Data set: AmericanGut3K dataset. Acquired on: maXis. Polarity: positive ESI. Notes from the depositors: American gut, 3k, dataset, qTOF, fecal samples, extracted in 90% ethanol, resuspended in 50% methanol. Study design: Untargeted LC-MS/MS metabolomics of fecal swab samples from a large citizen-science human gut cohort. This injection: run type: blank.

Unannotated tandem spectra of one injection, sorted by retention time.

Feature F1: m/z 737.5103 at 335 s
79.0550 3
95.0896 4
240.1313 3
485.2758 4
498.0074 3
553.1819 3
666.9877 4
717.5519 6
733.5543 3
737.5045 100

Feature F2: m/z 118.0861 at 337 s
115.0528 5
118.0852 100

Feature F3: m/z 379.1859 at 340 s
89.0584 6
100.9949 7
125.0997 6
158.1089 6
159.0259 7
238.1291 8
315.1789 5
315.2427 7
335.2249 6
379.1881 100

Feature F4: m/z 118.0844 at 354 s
100.0397 7
118.0848 100

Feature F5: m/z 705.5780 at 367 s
184.0727 100
344.9492 10
432.3217 9
510.0870 9
590.9824 9
600.3400 9
644.0188 18
664.3120 14
703.5718 22
705.5716 21

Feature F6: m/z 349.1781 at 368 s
111.0863 8
184.0753 5
230.9406 5
251.0365 7
298.0033 7
304.9100 5
345.1862 5
347.1774 10
347.3491 8
349.1774 100

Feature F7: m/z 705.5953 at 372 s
164.9241 8
167.1486 9
169.0187 8
183.8020 8
184.0741 100
191.8903 16
227.1954 14
320.2081 8
703.5507 15
705.5893 16

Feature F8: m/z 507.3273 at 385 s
129.0674 10
183.0983 6
196.8739 10
215.0837 7
257.1835 8
325.1962 6
381.1857 8
482.2575 7
505.3368 16
507.3326 100

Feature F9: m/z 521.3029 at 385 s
184.9460 7
187.0408 10
342.0829 6
362.1064 10
366.9722 9
385.2740 7
453.0891 8
500.9756 6
519.2552 14
521.3052 100

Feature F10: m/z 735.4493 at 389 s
87.0460 20
151.9814 11
227.2132 13
617.0709 11
642.0151 15
690.4418 16
709.9828 14
731.4999 27
733.5599 11
735.4467 100

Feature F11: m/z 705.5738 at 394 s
184.0729 100
185.0772 5
201.0738 5
283.2578 5
377.3205 5
563.5096 14
564.5073 10
644.0118 9
703.0874 5
703.5763 8

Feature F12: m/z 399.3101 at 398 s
95.0854 7
121.0729 7
128.9486 10
259.0311 7
357.2251 8
379.3192 7
390.7642 13
393.8047 10
399.3113 100

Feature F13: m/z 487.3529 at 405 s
175.0742 65
247.2038 68
266.8445 53
303.1906 98
304.8673 100
441.8047 60
442.5419 88
482.7448 75
484.4147 68
485.3977 75

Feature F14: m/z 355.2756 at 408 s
95.0116 10
97.0443 6
115.0563 6
125.1337 9
217.1075 7
234.0407 7
293.7689 8
295.2737 7
331.3031 37
355.2803 100

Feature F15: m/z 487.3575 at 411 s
121.1007 7
133.0978 9
198.9190 8
291.2064 7
346.9602 8
452.7877 10
469.3918 8
476.1817 8
484.2950 8
487.3626 100

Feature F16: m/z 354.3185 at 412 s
75.0275 52
79.0195 41
114.0816 51
149.0996 42
184.0740 43
281.2915 71
313.2838 99
315.7313 49
331.3042 100
333.2998 49

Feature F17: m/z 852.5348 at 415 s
278.2857 54
462.8317 53
554.2174 46
602.9044 47
651.1797 42
662.8555 46
805.5211 93
806.5248 46
807.5926 51
852.5349 100

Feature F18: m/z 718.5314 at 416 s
157.1488 11
171.0624 9
184.0752 37
308.2370 9
339.2818 8
349.1053 10
577.5159 100
578.5181 14
579.5603 11
718.5223 27

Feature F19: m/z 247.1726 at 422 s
124.0281 11
124.0866 100
125.0940 9
165.1130 17
166.1090 11
201.0849 7
201.9305 8
206.1391 18
231.1451 6
247.1758 11

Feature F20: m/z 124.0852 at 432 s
97.1888 6
124.0858 100

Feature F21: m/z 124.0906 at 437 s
123.0919 14
124.0336 11
124.0850 100

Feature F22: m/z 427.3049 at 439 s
133.0829 5
210.1797 7
245.0316 9
269.1396 5
302.1379 5
307.8767 6
361.0948 6
378.6736 5
396.9798 6
427.3023 100

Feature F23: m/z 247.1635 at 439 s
124.0855 100
125.0809 7
148.0887 16
163.9045 11
189.1001 6
191.1009 5
206.1392 6
212.1457 11
213.1466 7

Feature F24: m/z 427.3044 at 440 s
107.9705 8
123.0805 8
155.1673 7
182.9839 7
251.1224 6
323.1741 8
369.2967 7
377.0172 6
424.5005 6
427.3024 100

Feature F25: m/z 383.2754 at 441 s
102.1130 8
164.9857 8
301.9837 10
305.1441 6
311.3722 9
337.1795 5
363.3237 6
381.1325 6
381.3339 10
383.2747 100

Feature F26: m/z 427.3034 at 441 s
203.1132 8
225.1640 10
236.8482 9
254.2250 15
363.8197 9
404.7441 8
409.3879 9
425.2580 8
425.2955 13
427.3012 100

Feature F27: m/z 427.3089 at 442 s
128.9518 97
240.9121 94
244.1753 87
260.9176 81
324.3192 87
371.1358 56
379.1995 63
385.3116 59
425.3049 100
425.8046 69

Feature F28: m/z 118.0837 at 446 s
113.9639 3
118.0844 100

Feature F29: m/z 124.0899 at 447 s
122.9025 4
123.0952 6
124.0392 13
124.0861 100

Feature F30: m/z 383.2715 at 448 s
132.0454 6
159.1180 9
239.1386 9
242.8482 7
298.8098 6
355.3068 10
361.3114 8
365.2892 7
367.3309 7
383.2758 100

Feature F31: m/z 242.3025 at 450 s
85.1019 100
201.0488 31
209.8543 19

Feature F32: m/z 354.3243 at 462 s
95.0158 8
97.0359 11
117.0722 11
145.1053 8
147.0795 13
232.2172 9
313.2946 30
331.2977 100
332.3043 19
349.3091 8

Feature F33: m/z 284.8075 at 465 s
109.0996 92
164.9273 68
191.1739 100
225.8091 68
226.8916 64

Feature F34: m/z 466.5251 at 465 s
99.9847 63
106.0721 100
162.9162 63
221.0067 94
225.0377 75
228.0440 72
230.0903 78
352.1252 97
400.7224 75
421.3548 91

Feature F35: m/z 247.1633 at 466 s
124.0873 100
148.0872 11
153.0642 12
184.1721 8
188.0006 6
194.1097 14
230.1886 10
247.1619 33

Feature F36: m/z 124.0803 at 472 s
123.0903 12
124.0319 6
124.0861 100

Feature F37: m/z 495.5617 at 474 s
87.0397 92
98.9816 92
209.0807 61
401.2785 100
403.3656 67
435.2770 64
461.1918 61
475.3152 58
475.5535 58
493.6616 72

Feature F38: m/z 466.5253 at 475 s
179.1645 72
227.1788 80
230.1195 60
287.1790 57
302.8354 57
344.9991 60
427.4734 100
452.3608 62
464.0764 72
464.3546 72

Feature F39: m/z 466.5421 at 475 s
115.0768 78
123.0783 78
171.1752 72
227.0396 72
242.8855 78
353.2371 100
407.3653 78
421.0923 75
421.3438 89
462.2241 86

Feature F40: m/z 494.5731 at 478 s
89.0576 9
97.0639 5
139.0498 5
177.1663 5
216.1493 5
217.1253 5
339.2901 6
438.0133 6
463.3444 4
494.5663 100

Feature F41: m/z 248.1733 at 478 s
107.0611 6
124.0859 100
125.0944 16
129.0686 6
149.0925 6
165.1130 19
206.1369 5
221.1500 6

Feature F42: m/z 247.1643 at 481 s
124.0603 4
124.0869 100
125.0886 15
160.9146 5
189.1102 4
247.1667 21

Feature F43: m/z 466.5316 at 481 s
85.1026 7
152.9715 7
153.1280 8
177.9283 7
182.8526 6
240.1280 6
284.8120 11
335.1144 6
383.1530 9
466.5369 100

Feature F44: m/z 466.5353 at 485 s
100.1221 10
267.1347 9
284.8141 6
304.2322 11
305.1169 6
422.3608 7
456.8058 6
463.3199 8
464.1307 7
466.5301 100

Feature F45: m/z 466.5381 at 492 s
89.0622 5
174.9225 4
177.1203 5
214.2508 7
223.0578 6
239.1246 6
375.0985 4
421.3448 4
446.7675 4
466.5353 100

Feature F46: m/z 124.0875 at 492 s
123.0908 11
124.0372 16
124.0868 100
124.2385 3

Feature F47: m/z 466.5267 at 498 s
133.0852 71
183.2096 74
223.0690 86
242.2595 100
271.3238 80
311.0667 66
419.2421 100
422.3208 71
444.3601 69
449.4758 69

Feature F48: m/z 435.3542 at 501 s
89.0651 14
98.9840 100
119.0857 11
179.0016 11
213.0072 9
249.0727 11
282.1046 8
283.0931 16
433.2836 17
433.3216 10

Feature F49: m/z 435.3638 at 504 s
98.9525 6
98.9832 100
116.9950 8
137.1347 7
195.0028 6
212.9932 7
214.0033 6
247.0146 6
281.1010 7
433.2984 23

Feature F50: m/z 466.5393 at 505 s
89.0597 7
225.0564 4
281.1369 4
283.1701 4
345.2247 4
421.3418 5
450.3634 5
463.4116 4
464.2504 4
466.5376 100

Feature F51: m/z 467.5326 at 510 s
225.0677 100
411.8468 54
447.2766 89

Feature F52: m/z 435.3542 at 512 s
98.9837 100
180.9981 9
198.0077 13
200.9876 8
214.9814 10
215.0125 6
216.9991 7
229.0003 9
283.0834 9
433.2915 28

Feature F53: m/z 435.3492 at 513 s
98.9835 100
116.9956 5
190.9131 8
194.9967 8
196.9759 12
215.0061 7
219.9980 7
229.0021 6
323.0686 8
433.2970 7

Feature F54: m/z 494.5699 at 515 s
85.1002 4
98.9832 3
138.0977 2
156.1469 3
229.0439 2
253.1253 2
311.2341 2
350.1954 3
426.3622 2
494.5655 100

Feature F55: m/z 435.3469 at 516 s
98.9832 100
99.0563 5
194.9951 13
197.0100 8
198.9877 10
214.9872 5
217.0255 5
228.9869 5
267.1778 7
433.2910 22

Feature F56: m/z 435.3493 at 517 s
98.9842 100
100.8713 7
116.9993 7
182.9948 6
196.9727 10
210.9880 8
215.9863 8
229.0018 14
238.1602 6
433.2948 33

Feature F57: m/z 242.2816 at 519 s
85.1006 4
162.1090 3
189.0504 3
197.1913 3
203.2380 2
242.2848 100

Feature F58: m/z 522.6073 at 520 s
186.9305 1
190.9024 4
215.1705 1
290.8277 1
301.0575 1
444.2640 1
506.5125 1
520.5532 1
520.5859 1
522.5999 100

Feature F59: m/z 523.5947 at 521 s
115.0729 4
163.1034 5
191.9044 5
270.3141 4
477.6776 4
495.8107 4
521.3160 6
521.5135 4
521.5944 4
523.5999 100

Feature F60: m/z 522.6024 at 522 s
161.1306 1
190.8812 1
208.9137 1
225.0413 1
236.1654 1
270.3163 1
290.8175 1
372.0396 1
494.3696 1
522.5966 100
